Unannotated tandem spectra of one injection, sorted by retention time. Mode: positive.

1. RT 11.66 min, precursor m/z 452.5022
Peak m/z, height
413.4660, 100
388.2809, 86
122.1538, 84
151.1080, 84
449.4278, 81
193.2168, 77
187.1201, 72
281.2446, 72
308.2919, 72
367.3501, 72
315.3185, 68
391.4410, 68
394.4044, 68
449.5376, 67

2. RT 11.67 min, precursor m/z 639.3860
Peak m/z, height
569.5908, 100
637.7592, 93
637.8329, 64
636.7407, 56
637.6561, 55
637.7097, 53
503.5481, 50
436.1206, 48
91.0233, 46
239.2829, 45
311.3683, 45
504.5135, 45
346.4209, 43
346.3171, 42

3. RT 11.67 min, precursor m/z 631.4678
Peak m/z, height
159.0407, 100
227.0584, 96
363.1037, 71
431.1254, 67
629.8042, 49
629.8547, 47
319.3717, 29
272.2573, 24
499.1499, 24
127.1363, 21
629.7868, 21
391.2914, 21
217.2118, 20
417.4839, 20

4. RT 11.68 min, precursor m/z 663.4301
Peak m/z, height
495.5062, 100
439.4128, 81
383.3245, 37
496.5081, 30
607.6869, 26
608.7029, 18
660.8099, 17
159.0404, 16
552.5968, 13
394.0972, 12
227.0630, 12
327.2316, 11
529.1179, 10
216.2394, 10

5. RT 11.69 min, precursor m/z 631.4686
Peak m/z, height
227.0631, 100
431.1226, 79
363.1058, 65
159.0426, 63
375.4320, 27
319.3790, 25
628.7859, 22
303.3148, 22
629.7868, 20
325.3806, 20
244.0585, 19
95.1293, 17
304.3524, 17
629.8486, 17

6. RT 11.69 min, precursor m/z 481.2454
Peak m/z, height
441.5109, 100
478.4654, 44
244.0585, 32
479.4741, 28
278.2290, 23
141.9077, 19
198.1180, 19
474.5250, 19
370.4135, 18
469.3486, 18
266.0985, 18
442.5193, 18
278.0530, 18
351.3111, 18

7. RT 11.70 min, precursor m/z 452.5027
Peak m/z, height
183.1741, 100
385.4160, 92
367.3473, 80
116.1165, 75
199.1898, 72
305.3185, 68
450.4171, 68
253.2459, 66
261.2628, 65
449.5092, 65
315.3087, 63
228.0649, 58
413.4629, 58
450.4593, 57

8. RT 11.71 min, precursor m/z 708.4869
Peak m/z, height
495.5091, 100
663.7773, 61
551.5985, 47
664.7822, 33
496.5124, 29
439.4181, 21
607.6885, 15
552.6024, 15
440.4220, 9
497.5148, 8
608.6927, 7
665.7816, 7
553.6039, 6
383.3339, 5

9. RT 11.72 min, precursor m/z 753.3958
Peak m/z, height
685.7703, 100
686.7740, 44
687.7744, 12
94.1088, 11
684.7814, 9
521.2462, 8
750.2222, 8
751.8749, 7
159.0408, 7
425.5009, 7
301.3708, 7
419.9674, 7
419.4425, 7
424.4668, 7

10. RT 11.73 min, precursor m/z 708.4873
Peak m/z, height
495.5115, 100
663.7808, 67
551.6011, 45
664.7848, 32
439.4208, 20
496.5143, 20
552.6053, 20
607.6922, 14
665.7852, 7
608.6949, 7
440.4254, 5
553.6050, 5

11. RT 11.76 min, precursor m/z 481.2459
Peak m/z, height
441.5146, 100
442.5115, 62
159.0381, 38
446.5126, 36
243.2275, 33
155.1444, 31
331.3566, 31
157.1368, 26
478.4088, 26
405.4112, 24
407.3976, 24
439.4362, 23
478.5743, 23
344.1495, 22

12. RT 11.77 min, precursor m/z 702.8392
Peak m/z, height
431.1274, 100
663.7806, 81
227.0642, 65
495.5103, 61
551.6060, 53
363.1078, 44
499.1522, 41
159.0413, 34
567.1614, 25
655.8857, 21
699.9061, 20
439.4166, 19
699.8436, 19
303.3419, 18

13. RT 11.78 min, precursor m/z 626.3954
Peak m/z, height
623.6818, 100
345.4065, 86
353.0661, 70
317.3648, 65
624.6841, 65
198.0748, 64
285.0563, 50
305.1193, 49
119.0639, 48
212.2204, 48
301.3340, 45
620.6119, 45
623.6030, 45
143.1518, 44

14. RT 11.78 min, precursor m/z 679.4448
Peak m/z, height
495.5090, 100
663.7842, 95
455.4402, 87
664.7835, 76
375.4331, 65
496.5151, 49
439.4173, 49
607.6904, 39
456.4501, 34
551.6068, 33
567.6221, 30
609.7616, 22
552.5961, 19
613.7859, 16

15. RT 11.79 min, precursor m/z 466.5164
Peak m/z, height
463.5174, 100
464.5593, 78
464.5305, 72
247.2460, 55
432.4747, 51
415.6845, 49
417.4234, 47
450.2011, 46
423.4643, 45
463.7507, 45
288.3020, 44
399.4693, 42
465.0068, 42
303.3035, 41

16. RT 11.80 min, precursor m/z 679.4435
Peak m/z, height
663.7760, 100
455.4393, 94
664.7800, 59
375.4323, 51
495.5058, 37
456.4450, 32
567.6217, 27
677.7635, 21
275.2975, 20
568.6213, 19
147.0528, 18
551.5958, 17
227.0608, 16
276.2991, 16

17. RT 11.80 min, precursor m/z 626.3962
Peak m/z, height
623.6800, 100
317.3658, 82
624.6788, 77
623.6387, 73
219.2095, 68
624.7687, 65
227.0654, 61
624.6168, 55
421.0794, 48
623.8260, 45
541.6473, 44
287.1354, 43
179.1236, 41
196.1425, 39

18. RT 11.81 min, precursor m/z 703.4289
Peak m/z, height
431.1250, 100
227.0614, 86
495.5072, 64
663.7756, 58
551.5980, 40
567.1756, 32
159.0414, 31
374.4618, 30
607.6815, 29
701.7349, 26
654.8901, 26
165.1756, 25
701.9266, 22
699.8384, 21

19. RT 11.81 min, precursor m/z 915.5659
Peak m/z, height
637.6157, 100
591.5500, 79
531.5004, 53
621.5387, 39
522.8488, 33
257.2263, 32
503.4894, 31
641.5706, 31
592.5518, 31
562.5117, 29
577.5604, 29
677.6337, 29
565.5042, 28
851.9748, 28

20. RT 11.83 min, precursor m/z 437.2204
Peak m/z, height
434.4632, 100
432.8569, 70
184.9689, 61
265.1727, 49
389.0100, 46
169.1493, 41
434.3879, 41
434.4238, 40
435.3578, 40
305.2777, 37
435.4740, 37
259.1938, 36
321.0043, 36
134.0476, 35

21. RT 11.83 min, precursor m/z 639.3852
Peak m/z, height
569.5551, 100
354.3878, 44
637.7109, 43
570.5614, 42
636.6985, 33
385.3791, 31
637.6176, 31
637.7783, 31
368.3502, 30
553.5229, 29
427.7244, 28
637.5790, 28
384.3911, 27
537.4354, 27

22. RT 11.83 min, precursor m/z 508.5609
Peak m/z, height
508.5549, 100
421.3929, 51
437.4164, 47
393.4710, 43
139.1024, 42
155.1579, 41
163.0133, 37
470.5490, 37
505.4958, 37
438.4374, 36
505.6107, 35
107.1264, 33
340.3536, 33
506.0255, 33

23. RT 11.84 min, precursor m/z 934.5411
Peak m/z, height
659.5609, 100
931.9803, 44
537.4501, 41
660.5618, 41
227.0474, 34
595.5037, 34
931.0257, 31
932.9889, 31
593.5226, 28
651.6159, 19
521.4385, 18
613.5008, 17
605.5223, 16
652.6168, 15

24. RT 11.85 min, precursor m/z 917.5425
Peak m/z, height
915.9769, 100
591.5082, 70
577.5156, 59
592.5090, 51
639.5134, 47
503.4552, 41
531.4598, 38
621.4908, 36
637.5675, 34
578.5264, 28
855.8972, 26
547.4785, 25
856.8981, 24
622.5296, 22

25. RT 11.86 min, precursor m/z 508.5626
Peak m/z, height
469.5249, 100
439.4255, 60
506.5514, 56
421.3957, 54
293.2602, 45
441.4770, 45
112.0945, 42
405.2894, 38
170.1630, 37
285.2672, 37
461.4808, 37
210.2000, 36
464.7322, 36
470.3750, 36

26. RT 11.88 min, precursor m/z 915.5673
Peak m/z, height
637.6052, 100
591.5433, 80
503.4855, 53
577.5569, 42
578.5547, 41
625.5554, 34
494.8004, 33
592.5430, 31
549.5151, 27
622.5370, 27
537.5130, 25
887.9818, 22
640.5479, 21
914.0421, 21

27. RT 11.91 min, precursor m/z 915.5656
Peak m/z, height
637.6067, 100
591.5387, 91
625.5650, 81
577.5511, 66
643.5782, 64
638.6117, 54
642.5825, 48
520.4929, 43
227.0570, 40
636.5934, 40
578.5621, 40
494.8018, 38
503.4803, 37
257.2193, 36

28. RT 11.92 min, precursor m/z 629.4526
Peak m/z, height
275.2909, 100
276.2937, 31
627.7723, 18
227.0575, 16
346.4125, 15
530.0749, 14
626.7827, 14
159.0480, 13
319.3802, 13
233.2634, 12
453.4343, 12
292.3195, 12
121.1189, 11
244.0655, 11

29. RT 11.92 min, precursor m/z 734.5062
Peak m/z, height
478.5173, 100
227.0588, 75
274.2771, 52
479.5282, 49
567.1413, 36
513.5011, 35
393.3606, 29
731.9822, 27
298.3195, 26
323.2982, 24
431.1166, 24
240.2090, 23
293.2801, 23
159.0665, 22

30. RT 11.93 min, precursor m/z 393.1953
Peak m/z, height
159.0388, 100
227.0587, 57
331.3872, 52
193.1346, 49
267.8162, 48
391.4071, 46
149.0914, 45
323.3269, 40
391.4599, 40
153.1613, 39
161.2094, 39
295.2639, 38

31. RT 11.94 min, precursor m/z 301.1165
Peak m/z, height
265.3039, 100
187.9823, 75
299.3000, 71
299.3690, 69
299.2667, 56
299.3315, 53
113.1520, 51
176.1229, 49
245.2389, 49
299.1831, 48
233.0909, 44

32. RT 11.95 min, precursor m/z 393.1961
Peak m/z, height
149.0898, 100
227.0630, 95
391.3916, 63
391.4190, 53
159.0446, 38
391.3496, 37
192.1324, 36
349.3568, 32
265.2368, 31
319.3813, 31
190.1893, 29
233.2600, 27
308.3363, 26
353.3486, 21

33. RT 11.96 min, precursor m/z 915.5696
Peak m/z, height
591.5507, 100
577.5629, 67
637.6144, 63
592.5508, 53
494.8135, 40
495.8121, 36
578.5640, 34
638.6174, 27
538.4766, 23
636.6035, 23
537.5105, 22
624.5621, 21
885.9794, 20
912.1092, 20

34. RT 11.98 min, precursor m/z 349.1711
Peak m/z, height
347.4199, 100
347.3367, 30
180.1334, 26
276.0635, 26
347.2998, 25
130.0412, 24
349.1714, 22
307.3760, 21
266.0873, 21

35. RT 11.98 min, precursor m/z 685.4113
Peak m/z, height
683.7599, 100
682.7380, 31
683.8382, 25
144.1163, 23
681.8187, 23
363.0922, 16
625.8364, 16
619.7233, 14
205.1922, 13
347.2467, 13
194.2387, 12
552.1498, 12
682.3444, 12
306.3021, 11

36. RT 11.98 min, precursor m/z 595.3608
Peak m/z, height
341.3752, 100
432.1294, 99
525.5447, 98
363.1064, 77
227.0601, 75
295.3611, 75
159.0406, 72
293.2608, 72
555.9686, 71
179.1649, 66
593.6702, 65
332.2189, 64
593.7041, 63
178.1830, 61

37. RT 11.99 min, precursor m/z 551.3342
Peak m/z, height
549.6620, 100
548.6570, 50
548.8492, 48
512.6677, 45
549.6982, 45
199.1927, 40
171.0860, 39
464.7362, 39
481.4919, 36
295.3069, 36
230.2695, 35
491.7834, 35
156.1532, 34
307.6763, 33

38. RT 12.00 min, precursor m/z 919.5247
Peak m/z, height
591.5424, 100
531.4921, 42
917.9919, 39
917.0365, 28
592.5468, 28
559.5054, 26
638.6045, 26
637.6009, 23
916.0465, 22
677.6243, 20
577.5571, 19
532.4897, 18
578.5596, 16
227.0587, 16

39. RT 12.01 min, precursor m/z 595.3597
Peak m/z, height
525.5415, 100
593.6790, 66
315.3416, 65
593.7352, 59
363.0952, 58
509.5087, 56
227.0597, 55
510.8261, 48
558.9425, 45
556.5214, 44
295.0799, 42
451.7158, 40
550.8654, 39
211.2525, 38

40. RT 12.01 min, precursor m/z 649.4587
Peak m/z, height
647.7526, 100
448.1090, 69
369.4198, 66
339.3539, 64
397.4600, 59
647.8281, 57
159.0376, 55
312.0768, 55
227.0614, 52
517.6061, 50
204.2107, 49
431.1148, 47
380.1017, 45
447.4444, 45

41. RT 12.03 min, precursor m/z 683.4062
Peak m/z, height
681.7994, 100
227.0620, 32
212.1301, 27
144.1130, 25
664.7711, 24
345.3974, 23
613.6353, 22
679.3668, 19
444.4389, 19
257.2544, 18
681.4666, 18
289.3158, 17
413.4933, 17
650.7385, 17

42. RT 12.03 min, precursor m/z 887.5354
Peak m/z, height
632.6923, 100
466.7563, 41
633.6859, 36
227.0618, 33
609.5656, 28
593.5594, 28
886.0122, 23
395.4447, 19
827.9256, 19
869.9649, 19
885.0067, 18
467.7664, 17
363.1028, 17
579.5399, 16

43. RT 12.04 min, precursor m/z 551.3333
Peak m/z, height
481.4919, 100
464.7398, 87
543.6266, 67
373.4205, 63
257.2256, 60
163.0787, 57
135.1431, 56
417.3437, 56
299.2631, 54
548.5972, 54
549.7136, 54
209.1442, 53
486.0208, 52
530.6124, 52

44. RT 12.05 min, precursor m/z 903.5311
Peak m/z, height
661.6185, 100
575.5406, 86
662.6218, 50
227.0598, 43
576.5418, 33
902.0136, 28
515.4915, 26
635.1817, 23
473.4608, 18
771.2242, 17
886.9943, 17
547.5291, 16
607.5465, 15
363.0981, 14

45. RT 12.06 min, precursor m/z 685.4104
Peak m/z, height
683.7564, 100
682.8043, 20
683.6810, 14
681.8329, 14
682.7267, 12
682.7625, 11
682.8650, 11
414.2094, 11
682.8859, 11
638.8224, 11
134.1335, 10
229.1855, 10
317.1040, 10
230.2264, 10

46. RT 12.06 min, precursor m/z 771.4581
Peak m/z, height
227.0611, 100
431.1232, 75
499.1432, 47
363.0995, 41
295.0813, 31
159.0384, 30
567.1632, 29
723.9587, 24
471.1531, 24
769.0278, 20
179.1882, 20
401.4303, 20
635.1857, 20
297.2480, 20

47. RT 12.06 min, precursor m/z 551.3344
Peak m/z, height
481.4981, 100
548.8573, 43
301.3565, 41
150.1957, 40
503.4895, 39
508.7803, 37
482.4885, 34
465.7477, 32
209.1425, 26
345.1010, 25
173.1720, 24
215.1645, 23
504.6578, 23
413.4657, 23

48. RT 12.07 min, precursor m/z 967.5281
Peak m/z, height
689.5980, 100
688.5853, 52
690.5981, 37
630.5528, 27
629.5461, 25
227.0581, 18
691.5914, 18
319.3776, 11
431.1287, 9
522.8402, 9
450.5071, 9
662.5632, 9
698.2849, 8
597.6990, 8

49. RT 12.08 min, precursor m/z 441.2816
Peak m/z, height
438.4491, 100
439.4859, 52
340.3442, 42
315.2819, 38
439.5219, 37
439.4525, 35
421.4982, 34
318.0733, 32
377.3741, 32
438.7252, 32
231.1975, 31
263.7930, 31
315.3137, 31
400.3870, 31

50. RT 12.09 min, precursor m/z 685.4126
Peak m/z, height
683.7613, 100
682.8209, 18
227.0573, 13
681.8245, 11
515.5391, 9
233.0992, 9
108.0185, 9
173.1803, 9
597.6455, 9
681.3560, 8
427.4903, 8
683.1186, 8
275.2864, 8
352.9674, 8

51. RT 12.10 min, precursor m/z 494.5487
Peak m/z, height
227.0611, 100
455.5366, 22
491.5305, 13
431.1224, 12
492.5423, 10
159.0425, 10
363.1046, 9
492.7953, 8
171.1544, 7
271.2832, 7
421.4843, 7
225.2327, 7
357.0953, 7
425.4948, 7

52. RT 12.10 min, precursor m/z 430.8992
Peak m/z, height
227.0623, 100
159.0405, 24
165.1681, 8
228.0677, 6
284.3316, 6
163.1891, 6
139.1819, 5
234.2722, 5
415.4616, 5
149.0938, 5
260.1858, 5
363.1318, 5
363.0930, 5
371.4100, 5

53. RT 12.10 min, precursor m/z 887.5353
Peak m/z, height
632.6933, 100
466.7595, 87
633.6950, 39
227.0563, 38
593.5605, 32
343.3975, 30
159.0402, 29
431.1203, 28
359.3516, 27
467.7608, 26
827.9478, 25
193.1812, 24
260.2661, 24
223.2355, 24

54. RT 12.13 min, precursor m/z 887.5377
Peak m/z, height
466.7647, 100
632.6971, 36
227.0628, 34
828.9501, 34
885.7763, 28
886.0311, 27
884.0635, 26
515.5020, 21
369.3792, 21
467.7678, 20
516.5100, 20
633.7026, 19
868.1158, 19
392.3931, 19

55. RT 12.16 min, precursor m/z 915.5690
Peak m/z, height
637.6132, 100
577.5688, 85
589.5276, 63
592.5591, 63
503.4923, 56
591.5565, 56
641.5804, 54
649.8052, 48
638.6249, 46
636.6011, 44
559.4991, 41
561.5190, 41
622.5778, 37
581.5660, 36

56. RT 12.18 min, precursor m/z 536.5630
Peak m/z, height
533.8333, 100
266.0941, 71
534.8419, 44
533.6350, 34
534.6282, 33
523.4102, 32
439.3875, 31
473.4334, 29
493.8214, 29
431.1231, 28
221.2446, 26
267.3016, 26
332.1413, 26
332.4098, 26

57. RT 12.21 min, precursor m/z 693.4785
Peak m/z, height
691.1149, 100
691.8383, 35
691.8537, 28
689.8456, 24
466.7770, 24
537.3408, 22
219.9079, 22
203.2021, 22
179.1683, 21
273.2296, 21
623.6796, 21
244.0582, 21
315.2553, 21
637.6620, 21

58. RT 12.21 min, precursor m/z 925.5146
Peak m/z, height
650.6483, 100
651.6526, 58
649.6368, 48
565.5164, 36
577.5598, 35
923.9899, 33
578.5670, 30
645.5572, 30
605.5698, 29
922.0005, 29
227.0636, 25
653.6077, 24
593.5553, 21
545.5190, 21

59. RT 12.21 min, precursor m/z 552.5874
Peak m/z, height
550.8987, 100
215.2456, 40
549.5978, 28
481.4982, 25
478.5136, 21
299.3132, 20
207.2198, 19
464.7443, 19
455.5515, 18
550.1100, 18
122.1452, 17
191.2355, 17
266.1047, 17
199.1924, 16

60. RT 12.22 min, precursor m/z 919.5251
Peak m/z, height
916.0457, 100
917.0447, 99
918.0198, 88
563.5274, 78
227.0605, 74
518.4753, 64
624.5600, 55
637.6068, 55
578.5632, 49
645.5557, 43
591.5463, 42
477.4205, 39
592.5464, 39
594.5551, 37

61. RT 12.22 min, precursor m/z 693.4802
Peak m/z, height
468.5745, 100
690.8066, 85
691.1238, 79
227.0568, 59
248.2556, 54
203.2005, 48
258.2271, 47
431.1257, 46
378.4630, 46
339.3438, 45
389.4468, 45
690.8458, 45
691.7828, 45
578.6683, 44

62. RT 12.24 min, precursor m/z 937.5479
Peak m/z, height
936.0153, 100
934.0474, 61
659.5984, 60
935.0368, 39
660.6060, 36
594.5585, 32
663.5545, 31
523.8516, 29
537.4813, 25
645.5345, 23
159.0380, 23
567.1574, 22
640.5807, 22
771.2264, 22

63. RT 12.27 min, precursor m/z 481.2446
Peak m/z, height
441.5059, 100
442.5157, 52
342.3389, 29
115.1080, 27
195.2003, 24
283.3316, 22
397.3260, 22
417.3537, 20
478.4609, 19
208.2150, 19
301.2962, 19
203.2044, 18
211.0742, 18
417.2236, 18

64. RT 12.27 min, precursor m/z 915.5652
Peak m/z, height
591.5436, 100
609.5622, 96
579.5048, 67
578.5695, 67
607.5529, 61
639.5512, 57
592.5452, 52
577.5491, 52
227.0581, 52
466.7533, 49
641.5673, 46
651.5946, 46
901.9825, 46
608.5566, 45

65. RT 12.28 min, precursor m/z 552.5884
Peak m/z, height
550.8947, 100
215.2429, 24
266.0912, 21
227.0703, 20
159.0435, 18
288.2989, 15
549.6625, 15
550.6863, 14
521.8472, 14
244.0764, 13
122.1586, 13
174.1621, 13
492.7696, 13
486.4752, 13

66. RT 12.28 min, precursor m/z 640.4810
Peak m/z, height
637.8038, 100
247.2433, 79
637.6838, 71
207.2051, 67
234.2656, 65
459.5234, 64
166.1699, 59
419.4344, 59
556.6321, 59
227.0605, 57
186.1818, 55
129.0129, 54
190.1466, 54
428.4349, 54

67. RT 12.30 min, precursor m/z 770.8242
Peak m/z, height
227.0598, 100
635.1782, 68
567.1568, 54
703.1982, 35
159.0402, 30
431.1193, 28
499.1381, 27
703.2601, 22
767.9033, 22
295.0814, 21
466.7492, 18
769.0994, 18
768.9891, 18
95.0939, 17

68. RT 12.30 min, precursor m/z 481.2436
Peak m/z, height
441.5126, 100
479.4844, 66
217.2083, 37
168.1486, 35
311.2621, 35
312.0739, 35
176.0372, 34
167.1202, 32
414.4702, 32
266.2692, 31
281.1604, 31
159.0521, 30
298.3071, 30
301.6687, 29

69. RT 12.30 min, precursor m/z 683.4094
Peak m/z, height
681.8559, 100
680.8055, 73
227.0625, 72
429.4554, 69
399.4767, 59
521.8322, 54
555.7105, 51
611.6256, 46
249.2656, 45
355.3616, 45
615.6445, 45
525.8233, 43
681.7658, 43
442.4946, 42

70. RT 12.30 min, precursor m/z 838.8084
Peak m/z, height
227.0601, 100
567.1606, 46
159.0400, 38
431.1191, 25
703.2042, 24
635.1892, 22
291.3311, 21
466.7600, 19
447.5380, 18
173.1611, 17
671.6746, 16
704.2004, 16
771.2181, 15
149.1320, 13

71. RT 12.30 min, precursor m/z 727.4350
Peak m/z, height
685.7686, 100
686.7555, 87
724.8989, 82
266.0905, 81
466.7642, 78
363.0997, 63
333.1230, 53
443.4541, 52
525.5859, 51
658.6834, 50
163.1146, 49
162.1752, 46
58.0278, 45
342.3674, 45

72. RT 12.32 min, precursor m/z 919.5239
Peak m/z, height
917.9806, 100
466.7562, 93
591.5430, 75
639.5490, 52
549.5087, 51
552.5052, 49
227.0582, 48
577.5530, 48
518.4750, 48
592.5438, 46
564.5380, 44
593.5483, 44
640.5611, 43
579.5620, 42

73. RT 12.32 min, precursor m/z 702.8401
Peak m/z, height
227.0601, 100
431.1220, 59
159.0419, 36
699.8144, 25
499.1444, 23
567.1612, 21
613.7429, 20
700.8144, 18
700.8755, 16
699.7347, 13
699.3582, 12
702.8505, 12
437.4293, 11
285.1965, 11

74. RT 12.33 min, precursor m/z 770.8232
Peak m/z, height
227.0596, 100
499.1406, 26
635.1805, 26
159.0388, 21
567.1541, 19
701.7396, 18
431.1183, 16
363.1030, 14
469.5172, 12
180.1652, 10
489.2256, 10
168.1355, 9
327.3815, 9
595.7101, 9

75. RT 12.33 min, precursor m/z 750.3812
Peak m/z, height
709.7188, 100
711.7196, 56
710.7285, 49
712.7209, 25
747.2053, 20
748.2110, 15
683.7571, 13
747.9157, 9
719.8099, 7
693.6730, 7
319.3324, 7
748.8704, 7
712.7814, 6
677.6664, 6

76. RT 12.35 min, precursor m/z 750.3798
Peak m/z, height
709.7232, 100
711.7247, 54
710.7267, 49
712.7236, 29
747.2084, 9
693.6886, 8
466.7540, 7
713.7354, 5
747.9000, 5
227.0643, 5
694.6922, 4

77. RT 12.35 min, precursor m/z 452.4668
Peak m/z, height
413.4642, 100
385.4157, 55
113.1538, 52
313.2545, 49
331.3212, 48
143.1005, 45
293.3065, 45
414.4737, 44
449.5020, 44
102.1380, 42
419.4641, 42
450.5181, 42
139.0433, 40
243.1044, 40

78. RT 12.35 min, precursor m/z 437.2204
Peak m/z, height
434.5020, 100
435.4224, 43
434.3979, 28
301.1171, 26
166.2010, 25
215.1137, 25
312.2934, 25
336.3477, 24
435.4954, 24
165.0890, 24
351.3294, 23
371.3361, 23
235.8867, 22
139.1795, 21

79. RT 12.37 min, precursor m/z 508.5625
Peak m/z, height
506.8004, 100
287.2905, 98
437.4391, 97
505.5671, 85
441.5155, 66
257.2216, 65
505.7604, 62
307.0433, 60
126.1110, 59
253.1988, 57
464.0471, 57
506.4626, 50
439.3604, 49
243.2348, 48

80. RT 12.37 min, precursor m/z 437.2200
Peak m/z, height
434.4966, 100
435.5014, 87
435.6530, 49
172.1970, 44
233.0982, 41
407.7852, 41
184.9798, 39
108.1291, 37
173.1608, 37
209.2110, 37
279.2997, 37
334.3255, 37
361.4126, 37
167.1086, 35

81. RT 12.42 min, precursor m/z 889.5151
Peak m/z, height
611.5416, 100
551.4929, 53
610.5373, 29
612.5444, 27
593.5642, 21
552.5003, 19
227.0582, 18
466.7525, 15
467.7650, 12
363.1023, 11
401.4125, 10
431.1169, 10
885.9745, 9
468.7692, 8

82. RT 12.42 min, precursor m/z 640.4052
Peak m/z, height
637.8255, 100
569.5958, 84
577.7698, 32
638.8337, 32
520.8377, 28
570.5951, 25
505.1810, 25
159.0460, 25
227.0679, 23
257.2553, 22
553.5830, 22
295.0913, 21
253.2608, 21
217.0297, 21

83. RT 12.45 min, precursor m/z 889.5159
Peak m/z, height
611.5417, 100
551.4962, 87
610.5357, 44
612.5482, 33
552.4992, 28
613.5508, 20
887.9990, 20
227.0660, 14
466.7592, 13
610.5996, 10
431.1201, 9
553.5084, 9
467.7571, 9
753.6327, 8

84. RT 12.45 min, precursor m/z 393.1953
Peak m/z, height
317.2123, 100
156.1212, 89
352.3966, 87
192.0205, 80
337.3444, 80
148.1494, 78
159.0423, 78
227.0669, 76
193.1504, 74
259.2773, 70
203.9400, 69
390.4757, 67
391.4452, 65

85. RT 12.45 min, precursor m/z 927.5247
Peak m/z, height
573.5222, 100
574.5314, 52
593.5593, 35
653.6147, 29
569.4919, 25
925.9885, 24
570.4929, 22
924.9745, 21
923.9799, 20
799.9417, 19
565.5157, 19
654.6149, 18
521.5014, 14
907.9705, 12

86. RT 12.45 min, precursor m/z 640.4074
Peak m/z, height
637.8246, 100
638.8229, 77
569.5903, 41
638.3948, 37
227.0580, 37
150.1283, 34
637.6788, 32
637.7880, 30
269.2339, 29
266.0980, 28
244.0681, 28
453.5135, 27
573.7537, 27
616.3327, 26

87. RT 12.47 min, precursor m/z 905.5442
Peak m/z, height
903.9978, 100
627.5830, 76
575.5421, 54
661.6198, 43
628.5859, 33
626.5745, 28
567.5320, 25
576.5457, 25
515.4927, 19
662.6240, 17
568.5346, 17
227.0612, 16
629.5895, 15
901.9868, 11

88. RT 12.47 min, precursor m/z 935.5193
Peak m/z, height
933.0466, 100
503.4846, 72
579.5394, 60
932.0415, 46
580.5439, 44
667.5934, 41
227.0621, 37
566.5146, 34
534.5156, 31
504.4969, 31
659.6031, 29
934.0018, 29
607.5450, 27
476.4968, 26

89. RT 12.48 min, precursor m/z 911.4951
Peak m/z, height
557.4852, 100
558.4866, 66
227.0653, 36
559.4942, 36
908.0222, 25
577.5681, 24
628.5835, 19
907.0157, 19
499.1415, 17
629.5947, 15
522.8434, 14
633.5388, 14
609.5750, 13
466.7650, 12

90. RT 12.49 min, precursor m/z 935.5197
Peak m/z, height
931.9865, 100
579.5029, 86
932.9921, 70
933.9862, 46
534.4875, 42
431.0965, 41
503.4595, 40
227.0462, 38
580.5035, 35
504.4594, 35
535.4892, 34
653.5768, 30
521.4761, 28
638.5356, 22

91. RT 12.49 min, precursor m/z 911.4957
Peak m/z, height
557.4511, 100
558.4525, 25
227.0485, 11
559.4521, 11
907.9753, 10
560.4320, 9
159.0294, 8
591.5118, 8
522.8157, 7
635.5120, 7
633.4878, 7
567.1313, 7
466.7311, 7
606.5377, 6

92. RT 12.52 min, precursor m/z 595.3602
Peak m/z, height
595.3569, 100
226.9373, 28
158.9544, 15
593.3541, 14
525.2713, 12
592.4853, 12
199.0889, 10
189.0097, 9
292.9597, 9
318.1688, 9
196.0900, 9
549.1990, 9
294.9456, 8
592.3872, 8

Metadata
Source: Cyanobacteria
MS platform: maXis
Preparation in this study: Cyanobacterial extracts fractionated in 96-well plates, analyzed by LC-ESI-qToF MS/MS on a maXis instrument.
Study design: A library of chromatographic fractions from cyanobacteria collections was profiled by LC-MS/MS for molecular networking and natural product discovery. Runs are plate-well fractions plus DMSO and solvent blanks; no treatment comparison is designed.
Method: LC-ESI-qToF MS/MS, maXis
Data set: Cyanobacteria
Repository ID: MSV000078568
